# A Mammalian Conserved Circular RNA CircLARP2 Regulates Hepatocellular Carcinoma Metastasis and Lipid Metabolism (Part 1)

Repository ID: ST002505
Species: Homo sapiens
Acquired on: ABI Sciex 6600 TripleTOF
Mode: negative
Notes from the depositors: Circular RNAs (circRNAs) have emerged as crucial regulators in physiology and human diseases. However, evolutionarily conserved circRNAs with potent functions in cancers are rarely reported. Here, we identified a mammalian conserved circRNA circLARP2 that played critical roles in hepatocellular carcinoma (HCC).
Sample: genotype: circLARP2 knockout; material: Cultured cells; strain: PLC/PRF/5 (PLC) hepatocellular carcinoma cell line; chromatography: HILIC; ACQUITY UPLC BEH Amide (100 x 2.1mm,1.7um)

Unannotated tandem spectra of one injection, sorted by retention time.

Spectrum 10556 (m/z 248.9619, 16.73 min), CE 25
strong (>30%): 112.9849

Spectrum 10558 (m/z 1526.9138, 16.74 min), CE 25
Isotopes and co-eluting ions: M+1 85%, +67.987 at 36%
strong (>30%): 159.0017 214.8639 281.2510 481.4034 499.2885 513.9301 1363.6072

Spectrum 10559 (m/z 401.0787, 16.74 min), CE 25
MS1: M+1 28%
strong (>30%): 301.9485 313.0993 331.1106 357.0900
medium (5-30%): 174.9655 205.9662 216.0062

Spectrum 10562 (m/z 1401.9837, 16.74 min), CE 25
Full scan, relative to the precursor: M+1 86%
strong (>30%): 78.9581 152.9954 253.2180 255.2337 281.2495
medium (5-30%): 96.9688 227.2020 389.2113 391.2268 407.2220 409.2376 417.2421 435.2539 645.4506 671.4690 673.4844 699.4962 1401.9865
weak (<5%): 254.2218 279.2337 283.2654 363.1959 727.4971 729.5076 807.4651 809.4789

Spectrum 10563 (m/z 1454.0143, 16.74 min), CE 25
strong (>30%): 152.9954 279.2338 281.2495
medium (5-30%): 78.9581 415.2269 417.2426 433.2371 435.2530 697.4841 699.4997 1454.0144
weak (<5%): 96.9689 253.2176

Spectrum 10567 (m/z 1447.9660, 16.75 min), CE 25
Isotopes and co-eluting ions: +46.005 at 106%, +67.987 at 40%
strong (>30%): 152.9953 200.0374 253.2188 279.2345 281.2496 420.1324 500.5971 779.4277 785.3696 797.1015 1100.4265

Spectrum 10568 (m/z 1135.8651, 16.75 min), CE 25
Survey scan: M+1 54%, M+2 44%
strong (>30%): 112.9849 215.0739 215.0945
medium (5-30%): 88.9457 472.0863 902.0281

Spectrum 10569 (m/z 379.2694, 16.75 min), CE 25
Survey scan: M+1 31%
strong (>30%): 154.0896 156.2368 174.9561 183.3593 311.1726
medium (5-30%): 115.7526

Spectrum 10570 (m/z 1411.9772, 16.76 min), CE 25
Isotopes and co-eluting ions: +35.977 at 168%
strong (>30%): 78.9582 105.0386 152.0635 152.9952 212.1376 219.0962 253.2176 279.2350 301.9540 328.7757 635.9344

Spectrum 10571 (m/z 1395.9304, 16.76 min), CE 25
strong (>30%): 111.2377 133.6727 171.0890

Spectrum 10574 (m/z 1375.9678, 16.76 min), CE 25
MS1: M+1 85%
strong (>30%): 78.9581 152.9954 255.2337 281.2495 391.2273
medium (5-30%): 227.2017 253.2177 363.1957 381.2077 389.2103 409.2370 417.2435 645.4516 673.4856 1375.9801
weak (<5%): 96.9689 215.9565 253.2466 281.2823 407.2216 435.2526 647.4710 701.4836 781.4490

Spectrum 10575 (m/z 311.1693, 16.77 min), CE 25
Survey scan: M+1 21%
strong (>30%): 174.9557 311.1694
medium (5-30%): 223.0402 241.0500 267.0302
weak (<5%): 200.1176

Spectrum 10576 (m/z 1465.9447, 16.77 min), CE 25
strong (>30%): 152.9951 281.2490
medium (5-30%): 78.9582 129.8364 173.9761 216.1231 217.8316 253.2182 267.2351 279.2350 305.2508 338.9705 415.2266 417.2427 591.4564 1000.6327 1057.7782

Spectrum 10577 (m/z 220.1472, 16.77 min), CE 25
strong (>30%): 220.1471
medium (5-30%): 104.5215 145.4233 159.8935 199.6364

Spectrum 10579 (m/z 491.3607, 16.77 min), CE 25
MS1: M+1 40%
strong (>30%): 130.4411 153.8743 232.2315

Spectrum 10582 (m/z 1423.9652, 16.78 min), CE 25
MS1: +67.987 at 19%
strong (>30%): 152.9951 253.2183 255.2337 281.2494 1423.9652
medium (5-30%): 78.9582 227.2020 254.9453 279.2340 281.2826 354.0643 381.3693 389.2112 391.2277 417.2426 827.3280 829.4428 830.4575 831.4534 1340.1449 1419.0275
weak (<5%): 157.1360 415.2289

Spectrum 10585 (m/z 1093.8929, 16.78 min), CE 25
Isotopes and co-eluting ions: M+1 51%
strong (>30%): 168.0433 281.2506 751.6141 1033.8688
medium (5-30%): 78.9583 192.2212 227.9058 779.6495 971.7535

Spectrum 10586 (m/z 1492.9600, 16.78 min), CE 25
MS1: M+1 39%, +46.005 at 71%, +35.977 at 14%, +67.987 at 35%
strong (>30%): 281.2495 282.2535 1424.9672
medium (5-30%): 78.9582 152.9953 279.2346 334.9858 417.2484

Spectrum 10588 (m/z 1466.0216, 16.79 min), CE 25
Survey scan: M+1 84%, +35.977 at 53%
strong (>30%): 152.9957 281.2491
medium (5-30%): 78.9579 163.1394 247.1401 253.2184 255.2348 267.2353 279.2341 305.2505 335.1922 415.2269 417.2408 419.1039 441.3655

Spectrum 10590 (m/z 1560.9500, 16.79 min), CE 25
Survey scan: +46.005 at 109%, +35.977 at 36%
strong (>30%): 75.8354 111.2211 113.6707 114.2540 117.3667 125.0824 145.6100 152.9955 156.0925 233.2576 257.5322 275.8639 281.2484 301.9481 410.7870 730.0424 809.5422

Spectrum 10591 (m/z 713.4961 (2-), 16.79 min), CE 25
strong (>30%): 281.2479
medium (5-30%): 82.0354 92.6109 98.1276 152.9955 516.2744 807.6395 990.3208 1322.0531

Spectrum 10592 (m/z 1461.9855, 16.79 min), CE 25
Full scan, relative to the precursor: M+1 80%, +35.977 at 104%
strong (>30%): 80.0048 262.1592 285.0522 700.4222 1029.0675

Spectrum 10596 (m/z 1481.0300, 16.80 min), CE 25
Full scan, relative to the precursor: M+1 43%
strong (>30%): 78.9581 152.9952 281.2492
medium (5-30%): 279.2338 280.2366 282.2523 305.2497 306.2532 307.2655 415.2268 417.2418 418.2453 435.2537 441.2444 699.4982 700.5026 723.5023 724.5076 1481.0221
weak (<5%): 82.9953 134.9843 596.0026 697.4839 796.9862

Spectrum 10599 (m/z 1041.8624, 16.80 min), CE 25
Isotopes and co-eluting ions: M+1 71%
strong (>30%): 168.0429 283.2664 301.8991 697.5623 981.8344
medium (5-30%): 168.1371 197.9769 255.2330 419.7229 661.1208 708.2003 991.1482

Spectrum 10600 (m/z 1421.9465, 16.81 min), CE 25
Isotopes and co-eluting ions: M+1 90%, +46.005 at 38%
strong (>30%): 152.9957 253.2176 281.2490 301.9048 829.4371 1421.9467
medium (5-30%): 188.0726 428.0120 461.1138 501.5480 913.7088

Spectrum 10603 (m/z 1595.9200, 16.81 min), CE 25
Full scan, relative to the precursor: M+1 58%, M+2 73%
strong (>30%): 75.8893 88.2649 108.5661 237.1175 313.2506 345.4479 419.5986 533.2910

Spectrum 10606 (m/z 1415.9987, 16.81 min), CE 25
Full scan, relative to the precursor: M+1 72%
strong (>30%): 78.9581 152.9954 253.2181 269.2496 281.2495
medium (5-30%): 96.9690 241.2171 255.2346 267.2336 389.2115 391.2280 403.2284 405.2447 407.2208 417.2422 435.2511 659.4587 671.4693 673.4822 685.4799 687.4930 1415.9863
weak (<5%): 268.2389 282.2532 423.2550 699.5125 1163.3029

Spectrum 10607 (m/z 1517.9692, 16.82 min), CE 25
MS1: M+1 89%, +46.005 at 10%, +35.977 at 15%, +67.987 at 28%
strong (>30%): 253.2183 281.2494 1449.9777
medium (5-30%): 78.9581 95.9225 121.2651 144.8523 152.9956 169.0373 212.4931 255.2330 265.3873 279.2363 301.8977 362.4078 389.2148 417.2425 829.4462 857.4823 944.3899 1507.6608

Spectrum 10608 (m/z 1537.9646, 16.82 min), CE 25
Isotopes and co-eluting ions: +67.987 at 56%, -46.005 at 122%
strong (>30%): 93.3940 96.3687 99.4712 140.3604 142.7475 190.1789 215.8651 219.7459 233.7522 280.2484 281.2469 344.9489 393.1399 436.9951 712.4310 919.4492 1127.5049 1235.9863

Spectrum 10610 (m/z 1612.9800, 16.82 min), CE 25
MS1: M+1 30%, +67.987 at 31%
strong (>30%): 97.5562 100.0566 112.0069 218.7765 238.4236 281.2505 343.7036 419.8528 444.3074 548.5474 1015.7900

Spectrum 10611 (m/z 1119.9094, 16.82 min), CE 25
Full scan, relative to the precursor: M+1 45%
strong (>30%): 201.0832 480.2810 539.7087 777.6291 989.7893 1059.8818
medium (5-30%): 547.7811

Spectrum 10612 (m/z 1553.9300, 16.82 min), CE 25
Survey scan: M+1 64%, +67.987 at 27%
strong (>30%): 79.1531 112.2937 125.6473 128.8037 129.0970 146.6829 146.8813 301.9534 560.6863 615.7518 692.6765 1114.6925 1460.6045

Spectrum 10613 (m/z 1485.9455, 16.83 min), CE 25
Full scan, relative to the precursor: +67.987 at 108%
strong (>30%): 152.9951 328.8458 419.7332 552.8849 680.2898 1186.1395

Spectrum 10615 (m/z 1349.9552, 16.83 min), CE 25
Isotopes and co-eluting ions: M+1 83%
strong (>30%): 217.8072 255.2333 299.9478 352.9750 722.3820 1173.7642 1274.0460

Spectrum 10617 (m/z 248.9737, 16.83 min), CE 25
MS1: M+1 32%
strong (>30%): 248.9739
medium (5-30%): 112.9849
weak (<5%): 180.9736

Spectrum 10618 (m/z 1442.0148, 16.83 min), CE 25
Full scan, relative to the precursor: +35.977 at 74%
strong (>30%): 78.9582 152.9954 267.2338 281.2495
medium (5-30%): 253.2182 269.2499 279.2340 295.2649 389.2124 403.2272 417.2424 435.2526 685.4833 699.4990 1442.0157
weak (<5%): 96.9691 282.2533 405.2449 407.2228 415.2255 421.2403 431.2580 671.4682 687.4984 697.4774 713.5136 835.4940

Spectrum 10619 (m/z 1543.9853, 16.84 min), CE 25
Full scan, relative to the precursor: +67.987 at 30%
strong (>30%): 279.2334 281.2492 1476.0043
medium (5-30%): 78.4565 78.9585 85.6708 101.0492 101.9129 150.2859 152.9957 326.7869 355.8972 417.2440 664.6451 855.4659 857.4764 1055.0239

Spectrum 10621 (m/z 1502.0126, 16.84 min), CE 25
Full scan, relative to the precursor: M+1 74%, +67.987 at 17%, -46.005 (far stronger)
strong (>30%): 281.2500
medium (5-30%): 79.3760 91.6457 152.9946 194.7689 279.2341 305.2495 417.2420 464.4411 857.4692 1501.9916

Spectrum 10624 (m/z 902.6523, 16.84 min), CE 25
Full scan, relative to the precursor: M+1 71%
strong (>30%): 195.2005 216.0701 274.0564 884.3906 887.6295 902.6548
medium (5-30%): 772.3083

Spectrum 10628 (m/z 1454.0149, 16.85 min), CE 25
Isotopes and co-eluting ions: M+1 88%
strong (>30%): 152.9954 279.2339 281.2495
medium (5-30%): 78.9581 415.2271 417.2427 433.2369 435.2534 697.4844 699.5002 1454.0162
weak (<5%): 96.9687 253.2176

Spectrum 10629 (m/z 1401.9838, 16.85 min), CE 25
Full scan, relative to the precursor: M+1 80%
strong (>30%): 78.9582 152.9955 253.2181 255.2337 281.2495
medium (5-30%): 96.9690 227.2027 279.2350 389.2114 391.2273 407.2215 409.2361 417.2419 435.2536 671.4691 673.4849 1401.9841
weak (<5%): 134.9850 254.2221 282.2535 283.2654 390.2168 645.4520 672.4753 699.5040 729.5190 809.4792

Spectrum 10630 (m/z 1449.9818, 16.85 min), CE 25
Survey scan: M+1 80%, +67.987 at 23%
strong (>30%): 253.2178 281.2495 1449.9786
medium (5-30%): 78.9582 152.9954 255.2335 279.2337 389.2102 417.2425 829.4454 857.4756
weak (<5%): 254.9445 282.2511 391.2260 415.2265 831.4617 855.4545

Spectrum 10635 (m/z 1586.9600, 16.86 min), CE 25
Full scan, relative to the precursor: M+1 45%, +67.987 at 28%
strong (>30%): 88.5871 114.7116 183.8162 215.5520 221.1415 281.2501 388.8778 675.4387 805.1579 1450.9873

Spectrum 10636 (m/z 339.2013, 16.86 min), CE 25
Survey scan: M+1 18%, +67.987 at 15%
strong (>30%): 339.2009
medium (5-30%): 215.1052
weak (<5%): 80.9483 112.9843 138.1071 306.0966

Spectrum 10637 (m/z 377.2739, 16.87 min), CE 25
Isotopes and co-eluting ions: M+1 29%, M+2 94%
strong (>30%): 157.3001 178.5782 367.0811

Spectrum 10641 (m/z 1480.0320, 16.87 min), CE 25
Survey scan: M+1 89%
strong (>30%): 152.9954 281.2495 305.2498
medium (5-30%): 78.9581 279.2342 307.2670 417.2426 435.2523 441.2452 699.5001 723.4998 1480.0409
weak (<5%): 96.9690 253.2194 282.2533 305.2862 309.2821 415.2278 459.2540 725.5163

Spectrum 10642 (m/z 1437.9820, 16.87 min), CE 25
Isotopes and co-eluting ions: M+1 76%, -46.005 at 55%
strong (>30%): 152.9951 253.2175 255.2331 267.2336 281.2496 1437.9753
medium (5-30%): 78.9583 241.2179 269.2506 279.2354 301.8971 389.2133 391.2260 417.2432 484.4329 829.4478 831.4592 843.4556 845.4655 857.4742 1067.1162

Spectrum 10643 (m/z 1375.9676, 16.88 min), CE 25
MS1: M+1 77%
strong (>30%): 78.9581 152.9954 253.2177 255.2335 281.2487 391.2253
medium (5-30%): 100.8562 178.0038 227.2021 233.0887 363.1951 389.2104 409.2390 417.2427 524.1964 645.4544 673.4870 1375.9646

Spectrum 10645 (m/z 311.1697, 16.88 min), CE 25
strong (>30%): 174.9558 311.1694
medium (5-30%): 146.9612
weak (<5%): 223.0400 241.0506 242.9445 267.0297

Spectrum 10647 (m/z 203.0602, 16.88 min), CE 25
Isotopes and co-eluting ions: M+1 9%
strong (>30%): 161.0128
medium (5-30%): 114.9379 115.9198 118.9655 156.9991 158.9970 160.8925 203.0604
weak (<5%): 96.9819 99.9247 102.8637 116.9281 116.9385 161.8936

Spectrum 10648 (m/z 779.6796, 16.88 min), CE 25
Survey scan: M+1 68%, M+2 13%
strong (>30%): 86.0292 161.8867 443.2035 556.6945
